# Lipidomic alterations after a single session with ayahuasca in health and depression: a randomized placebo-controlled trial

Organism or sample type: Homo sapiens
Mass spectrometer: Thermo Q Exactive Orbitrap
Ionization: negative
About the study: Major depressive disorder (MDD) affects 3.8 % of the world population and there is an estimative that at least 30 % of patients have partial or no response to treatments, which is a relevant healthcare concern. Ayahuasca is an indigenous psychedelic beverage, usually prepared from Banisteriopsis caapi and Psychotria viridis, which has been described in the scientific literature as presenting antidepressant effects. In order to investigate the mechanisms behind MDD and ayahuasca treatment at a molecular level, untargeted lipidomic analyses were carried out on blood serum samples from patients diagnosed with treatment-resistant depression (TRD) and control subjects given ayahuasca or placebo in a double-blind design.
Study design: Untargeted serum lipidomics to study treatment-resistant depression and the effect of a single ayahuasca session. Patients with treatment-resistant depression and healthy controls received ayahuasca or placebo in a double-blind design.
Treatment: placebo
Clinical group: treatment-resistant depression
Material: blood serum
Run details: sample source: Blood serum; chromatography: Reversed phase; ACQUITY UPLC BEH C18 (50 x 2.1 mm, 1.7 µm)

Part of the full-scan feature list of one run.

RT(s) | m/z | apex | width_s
712 | 391.234 | 2.3e5 | 20
712 | 149.061 | 2.1e5 | 13
712 | 427.306 | 2.1e5 | 14
713 | 418.216 | 3.0e5 | 38
713 | 487.254 | 2.9e5 | 78
713 | 495.225 | 2.6e5 | 6
713 | 545.333 | 2.2e5 | 9
713 | 387.275 | 2.0e5 | 5
713 | 503.249 | 2.0e5 | 6
713 | 172.142 | 3.7e5 | 103
713 | 139.076 | 3.1e5 | 92
713 | 141.011 | 2.7e5 | 9
713 | 475.175 | 2.7e5 | 10
713 | 377.182 | 2.3e5 | 4
713 | 141.092 | 2.0e5 | 4
713 | 413.290 | 2.0e5 | 6
713 | 167.071 | 2.0e5 | 4
714 | 507.478 | 4.3e5 | 108
714 | 373.223 | 3.9e5 | 69
714 | 343.212 | 3.9e5 | 37
714 | 450.198 | 3.6e5 | 6
714 | 127.040 | 2.8e5 | 12
714 | 137.061 | 2.5e5 | 44
714 | 173.004 | 2.3e5 | 11
714 | 425.195 | 2.0e5 | 7
715 | 289.166 | 4.4e5 | 67
715 | 158.127 | 3.9e5 | 129
715 | 509.355 | 3.0e5 | 15
715 | 409.332 | 2.2e5 | 5
715 | 413.327 | 2.1e5 | 13
715 | 331.213 | 2.0e5 | 6
715 | 494.224 | 1.9e5 | 9
716 | 347.171 | 4.8e5 | 91
716 | 241.181 | 4.4e5 | 82
716 | 257.240 | 3.6e5 | 87
716 | 153.092 | 3.6e5 | 74
716 | 425.327 | 3.3e5 | 103
716 | 483.174 | 2.1e5 | 9
716 | 274.138 | 2.1e5 | 4
716 | 291.145 | 2.0e5 | 13
716 | 515.322 | 2.0e5 | 3
716 | 419.228 | 4.2e5 | 82
716 | 353.306 | 3.3e5 | 60
716 | 313.175 | 3.0e5 | 43
716 | 211.098 | 2.7e5 | 6
716 | 159.979 | 2.6e5 | 29
716 | 341.223 | 2.5e5 | 9
716 | 325.142 | 2.2e5 | 10
717 | 199.134 | 4.6e5 | 72
717 | 294.179 | 4.3e5 | 57
717 | 473.239 | 3.5e5 | 69
717 | 245.139 | 3.1e5 | 103
717 | 359.244 | 3.0e5 | 13
717 | 357.228 | 2.8e5 | 92
717 | 519.149 | 2.8e5 | 39
717 | 377.967 | 2.2e5 | 17
717 | 443.045 | 2.2e5 | 11
717 | 465.986 | 2.0e5 | 6
717 | 197.118 | 1.9e5 | 4
717 | 369.168 | 1.8e5 | 4
718 | 459.224 | 3.4e5 | 19
718 | 501.271 | 3.2e5 | 30
718 | 131.071 | 2.5e5 | 11
718 | 355.213 | 2.2e5 | 9
718 | 514.304 | 2.0e5 | 7
718 | 561.327 | 3.6e5 | 87
718 | 475.291 | 3.4e5 | 54
718 | 271.155 | 3.2e5 | 52
718 | 283.118 | 2.9e5 | 93
718 | 166.087 | 2.7e5 | 7
718 | 501.307 | 2.5e5 | 4
718 | 413.254 | 2.5e5 | 9
718 | 509.421 | 2.3e5 | 7
718 | 349.142 | 2.2e5 | 7
719 | 227.092 | 4.8e5 | 90
719 | 401.181 | 4.6e5 | 85
719 | 229.144 | 4.6e5 | 86
719 | 415.197 | 4.3e5 | 94
719 | 319.176 | 4.2e5 | 52
719 | 353.173 | 2.9e5 | 16
719 | 461.312 | 2.4e5 | 18
719 | 464.015 | 2.3e5 | 12
719 | 536.271 | 2.2e5 | 8
719 | 360.017 | 2.2e5 | 8
719 | 285.244 | 1.8e5 | 4
720 | 338.240 | 3.8e5 | 67
720 | 387.166 | 3.5e5 | 70
720 | 229.181 | 3.2e5 | 109
720 | 343.140 | 2.6e5 | 23
720 | 479.323 | 2.3e5 | 20
720 | 343.249 | 1.7e5 | 5
721 | 405.213 | 4.4e5 | 58
721 | 457.245 | 3.8e5 | 67
721 | 409.405 | 3.2e5 | 41
721 | 341.160 | 3.2e5 | 36
721 | 198.114 | 2.9e5 | 77
721 | 110.976 | 2.7e5 | 7
721 | 313.202 | 2.2e5 | 9
721 | 329.197 | 2.0e5 | 4
721 | 187.134 | 3.7e5 | 128
721 | 297.135 | 2.8e5 | 7
721 | 358.962 | 2.4e5 | 11
721 | 385.296 | 2.1e5 | 9
722 | 347.208 | 3.1e5 | 69
722 | 267.124 | 2.9e5 | 37
722 | 353.216 | 2.3e5 | 7
722 | 297.170 | 2.1e5 | 6
723 | 305.176 | 4.4e5 | 9
723 | 371.207 | 4.4e5 | 85
723 | 285.171 | 4.1e5 | 41
723 | 214.153 | 3.2e5 | 80
723 | 255.088 | 2.6e5 | 24
723 | 517.265 | 2.5e5 | 12
723 | 371.244 | 2.2e5 | 11
723 | 427.343 | 2.1e5 | 5
723 | 552.266 | 2.0e5 | 3
723 | 325.238 | 4.7e5 | 78
723 | 206.994 | 3.7e5 | 100
723 | 187.010 | 2.7e5 | 35
723 | 195.103 | 2.6e5 | 5
723 | 245.176 | 2.5e5 | 11
723 | 325.165 | 2.3e5 | 9
723 | 452.214 | 2.0e5 | 5
724 | 217.014 | 3.8e5 | 4
724 | 359.244 | 3.1e5 | 21
724 | 353.014 | 2.1e5 | 9
724 | 400.998 | 2.0e5 | 6
724 | 415.306 | 1.8e5 | 9
725 | 253.143 | 3.2e5 | 62
725 | 269.103 | 2.5e5 | 15
725 | 575.343 | 2.3e5 | 6
726 | 403.270 | 4.1e5 | 78
726 | 184.098 | 2.9e5 | 38
726 | 341.206 | 2.6e5 | 9
726 | 501.307 | 2.6e5 | 4
726 | 178.978 | 2.4e5 | 10
726 | 427.306 | 2.1e5 | 4
726 | 301.202 | 4.2e5 | 92
726 | 475.175 | 2.9e5 | 11
727 | 397.199 | 1.9e5 | 3
728 | 433.208 | 4.5e5 | 116
728 | 329.233 | 3.5e5 | 90
728 | 127.040 | 3.1e5 | 34
728 | 279.164 | 2.9e5 | 17
728 | 145.087 | 2.6e5 | 9
728 | 225.150 | 2.3e5 | 10
728 | 291.145 | 2.3e5 | 9
728 | 309.174 | 4.2e5 | 109
728 | 333.192 | 4.1e5 | 74
728 | 461.276 | 3.5e5 | 84
728 | 355.285 | 3.4e5 | 79
728 | 178.124 | 3.0e5 | 50
728 | 387.239 | 2.8e5 | 9
728 | 365.236 | 2.7e5 | 7
728 | 394.270 | 2.6e5 | 14
728 | 439.379 | 2.4e5 | 9
728 | 297.207 | 2.3e5 | 7
728 | 411.311 | 2.3e5 | 4
728 | 169.051 | 2.0e5 | 7
729 | 313.238 | 4.1e5 | 102
729 | 517.301 | 3.6e5 | 37
729 | 315.254 | 3.2e5 | 33
729 | 431.192 | 3.0e5 | 7
729 | 327.218 | 2.9e5 | 84
729 | 341.306 | 2.9e5 | 21
729 | 295.153 | 2.7e5 | 8
729 | 214.109 | 2.6e5 | 6
730 | 417.322 | 4.7e5 | 59
730 | 401.254 | 3.3e5 | 57
730 | 173.004 | 2.6e5 | 5
730 | 125.097 | 2.6e5 | 11
730 | 203.093 | 2.5e5 | 21
730 | 545.332 | 2.3e5 | 5
731 | 287.186 | 4.3e5 | 77
731 | 296.065 | 4.2e5 | 60
731 | 385.260 | 3.9e5 | 74
731 | 283.228 | 3.4e5 | 24
731 | 445.208 | 3.2e5 | 71
731 | 387.275 | 2.2e5 | 4
731 | 361.042 | 2.1e5 | 17
731 | 297.170 | 2.0e5 | 4
731 | 122.033 | 1.9e5 | 4
731 | 327.145 | 4.5e5 | 69
731 | 341.270 | 4.3e5 | 77
731 | 443.228 | 4.0e5 | 72
731 | 450.198 | 3.7e5 | 54
731 | 325.201 | 3.5e5 | 89
731 | 287.994 | 3.1e5 | 26
731 | 281.174 | 2.8e5 | 26
731 | 389.290 | 2.8e5 | 49
731 | 515.322 | 2.7e5 | 11
731 | 433.281 | 2.6e5 | 7
731 | 167.071 | 2.2e5 | 7
731 | 325.142 | 2.1e5 | 6
731 | 309.153 | 2.1e5 | 13
732 | 399.203 | 4.3e5 | 52
732 | 269.139 | 3.2e5 | 110
732 | 282.252 | 2.8e5 | 34
732 | 517.265 | 2.1e5 | 8
732 | 818.591 | 2.1e5 | 4
733 | 371.171 | 4.7e5 | 90
733 | 366.271 | 4.6e5 | 119
733 | 427.234 | 4.4e5 | 5
733 | 467.205 | 3.7e5 | 8
733 | 311.259 | 3.4e5 | 84
733 | 409.332 | 3.3e5 | 49
733 | 243.196 | 2.9e5 | 73
733 | 418.216 | 2.7e5 | 11
733 | 777.615 | 2.6e5 | 11
733 | 353.342 | 2.6e5 | 7
733 | 247.119 | 2.5e5 | 21
733 | 455.265 | 2.4e5 | 9
733 | 168.030 | 2.3e5 | 12
733 | 355.176 | 3.1e5 | 56
733 | 343.140 | 2.8e5 | 18
733 | 233.103 | 2.4e5 | 7
733 | 299.113 | 2.3e5 | 7
733 | 413.327 | 2.2e5 | 21
734 | 447.223 | 3.5e5 | 67
734 | 165.067 | 2.6e5 | 4
734 | 186.031 | 1.9e5 | 4
735 | 473.281 | 4.6e5 | 31
735 | 523.256 | 3.1e5 | 15
735 | 203.983 | 2.7e5 | 11
736 | 437.195 | 3.5e5 | 23
736 | 353.199 | 2.7e5 | 14
736 | 214.189 | 2.5e5 | 22
736 | 371.280 | 2.4e5 | 25
736 | 126.905 | 2.2e5 | 9
736 | 423.421 | 3.2e5 | 48
736 | 125.043 | 2.4e5 | 26
736 | 491.249 | 2.4e5 | 6
736 | 431.192 | 2.0e5 | 7
737 | 160.974 | 4.1e5 | 77
737 | 257.176 | 3.6e5 | 77
737 | 207.066 | 2.6e5 | 8
737 | 337.205 | 2.6e5 | 13
737 | 173.004 | 2.4e5 | 16
737 | 135.045 | 2.3e5 | 19
737 | 297.170 | 2.1e5 | 4
737 | 151.076 | 2.1e5 | 9
738 | 621.001 | 2.7e5 | 14
738 | 475.175 | 2.6e5 | 23
738 | 141.092 | 2.1e5 | 4
738 | 313.202 | 1.9e5 | 6
738 | 303.181 | 4.4e5 | 94
738 | 313.275 | 2.4e5 | 8
739 | 483.173 | 2.8e5 | 19
739 | 391.234 | 2.2e5 | 10
739 | 387.239 | 2.2e5 | 26
740 | 215.165 | 3.9e5 | 93
740 | 266.151 | 3.8e5 | 69
740 | 270.252 | 3.7e5 | 102
740 | 297.135 | 3.2e5 | 9
740 | 341.223 | 2.5e5 | 13
740 | 321.111 | 2.4e5 | 6
740 | 117.056 | 2.3e5 | 14
740 | 447.271 | 2.3e5 | 15
740 | 383.316 | 2.1e5 | 5
740 | 365.236 | 2.0e5 | 10
740 | 287.045 | 1.9e5 | 4
740 | 381.132 | 1.8e5 | 8
741 | 287.114 | 4.4e5 | 114
741 | 383.280 | 3.9e5 | 46
741 | 311.150 | 2.9e5 | 59
741 | 195.103 | 2.6e5 | 17
741 | 281.175 | 2.5e5 | 9
741 | 125.061 | 2.2e5 | 7
741 | 383.353 | 2.0e5 | 7
741 | 155.108 | 4.1e5 | 108
741 | 355.321 | 2.4e5 | 7
741 | 101.934 | 2.3e5 | 8
741 | 287.223 | 1.8e5 | 8
742 | 301.129 | 4.6e5 | 96
742 | 213.015 | 4.1e5 | 65
742 | 269.176 | 3.9e5 | 75
742 | 549.525 | 3.4e5 | 69
742 | 357.156 | 2.7e5 | 25
743 | 379.252 | 3.5e5 | 28
743 | 379.197 | 3.4e5 | 76
743 | 369.192 | 2.4e5 | 11
743 | 409.405 | 2.3e5 | 22
743 | 320.110 | 2.3e5 | 19
743 | 382.340 | 2.0e5 | 6
743 | 257.052 | 1.9e5 | 8
743 | 545.332 | 1.8e5 | 7
743 | 429.213 | 4.4e5 | 71
743 | 327.191 | 4.0e5 | 74
743 | 261.134 | 3.3e5 | 47
743 | 271.155 | 2.9e5 | 46
743 | 283.228 | 2.6e5 | 57
743 | 353.173 | 2.1e5 | 12
743 | 293.080 | 2.0e5 | 14
744 | 419.265 | 3.4e5 | 69
744 | 211.098 | 2.8e5 | 46
744 | 425.364 | 2.8e5 | 16
744 | 231.124 | 2.6e5 | 56
744 | 591.572 | 2.4e5 | 7
744 | 397.200 | 2.4e5 | 6
744 | 329.197 | 2.3e5 | 22
744 | 419.240 | 2.1e5 | 7
744 | 352.213 | 2.0e5 | 16
745 | 311.223 | 3.4e5 | 103
745 | 313.275 | 2.7e5 | 11
745 | 668.602 | 2.2e5 | 5
745 | 150.002 | 2.1e5 | 4
745 | 353.200 | 2.0e5 | 6
745 | 395.353 | 2.0e5 | 10
746 | 172.106 | 2.2e5 | 18
746 | 369.168 | 2.1e5 | 11
746 | 427.233 | 2.0e5 | 5
746 | 489.233 | 1.8e5 | 5
746 | 489.270 | 3.6e5 | 36
746 | 478.229 | 3.0e5 | 42
746 | 537.488 | 2.2e5 | 11
746 | 151.076 | 2.1e5 | 4
746 | 351.158 | 2.0e5 | 4
746 | 168.030 | 1.9e5 | 5
746 | 313.202 | 1.8e5 | 11
747 | 132.923 | 4.2e5 | 86
747 | 171.066 | 3.5e5 | 113
747 | 766.539 | 3.4e5 | 24
747 | 267.124 | 2.5e5 | 5
747 | 475.291 | 2.3e5 | 12
747 | 353.216 | 2.0e5 | 5
748 | 323.221 | 3.8e5 | 69
748 | 165.067 | 2.4e5 | 22
748 | 424.388 | 2.3e5 | 16
748 | 279.100 | 2.1e5 | 9
748 | 406.271 | 1.9e5 | 7
748 | 383.317 | 2.4e5 | 15
748 | 425.276 | 2.4e5 | 38
748 | 277.129 | 2.3e5 | 16
748 | 101.061 | 2.2e5 | 24
748 | 247.119 | 2.1e5 | 6
748 | 128.035 | 2.1e5 | 6
748 | 457.999 | 2.0e5 | 13
748 | 369.265 | 1.8e5 | 15
748 | 367.134 | 1.7e5 | 6
749 | 355.153 | 2.1e5 | 4
749 | 439.379 | 1.9e5 | 6
750 | 184.098 | 3.6e5 | 58
750 | 314.168 | 3.0e5 | 10
750 | 362.982 | 2.6e5 | 15
750 | 131.071 | 2.6e5 | 35
750 | 137.061 | 2.5e5 | 5
750 | 471.260 | 2.3e5 | 10
750 | 295.154 | 1.9e5 | 6
751 | 367.153 | 3.5e5 | 101
751 | 125.995 | 3.3e5 | 78
751 | 335.127 | 3.0e5 | 29
751 | 241.071 | 2.6e5 | 7
751 | 343.140 | 2.4e5 | 7
751 | 431.192 | 2.2e5 | 4
751 | 145.087 | 2.2e5 | 11
751 | 282.252 | 2.1e5 | 5
751 | 269.103 | 2.0e5 | 6
751 | 323.126 | 2.0e5 | 5
751 | 125.061 | 1.8e5 | 6
751 | 418.215 | 2.6e5 | 19
751 | 320.110 | 2.3e5 | 11
751 | 491.286 | 2.0e5 | 6
752 | 113.926 | 3.5e5 | 74
752 | 380.157 | 2.4e5 | 21
752 | 214.109 | 2.1e5 | 23
753 | 319.140 | 2.4e5 | 9
753 | 259.082 | 2.4e5 | 4
753 | 317.124 | 2.1e5 | 14
753 | 245.176 | 2.0e5 | 7
754 | 427.234 | 3.5e5 | 14
754 | 216.992 | 3.0e5 | 11
754 | 255.088 | 3.0e5 | 40
754 | 536.271 | 2.6e5 | 4
754 | 392.156 | 2.5e5 | 15
754 | 371.280 | 2.0e5 | 10
754 | 337.142 | 2.7e5 | 65
754 | 280.040 | 2.6e5 | 21
754 | 484.312 | 2.1e5 | 11
754 | 353.199 | 2.1e5 | 4
754 | 297.135 | 2.1e5 | 14
755 | 213.113 | 3.6e5 | 99
755 | 133.992 | 3.2e5 | 57
755 | 397.200 | 2.8e5 | 37
755 | 379.251 | 2.7e5 | 15
756 | 285.134 | 4.3e5 | 84
756 | 253.143 | 2.3e5 | 14
756 | 315.254 | 2.3e5 | 12
756 | 117.056 | 3.1e5 | 49
756 | 325.165 | 2.9e5 | 8
756 | 469.158 | 2.7e5 | 47
756 | 267.124 | 2.6e5 | 11
756 | 117.919 | 2.5e5 | 26
756 | 419.265 | 2.3e5 | 18
756 | 291.145 | 2.2e5 | 31
756 | 424.180 | 2.2e5 | 4
756 | 214.189 | 2.2e5 | 9
756 | 501.306 | 2.1e5 | 6
756 | 129.031 | 2.0e5 | 22
757 | 212.129 | 3.8e5 | 97
757 | 361.042 | 2.4e5 | 9
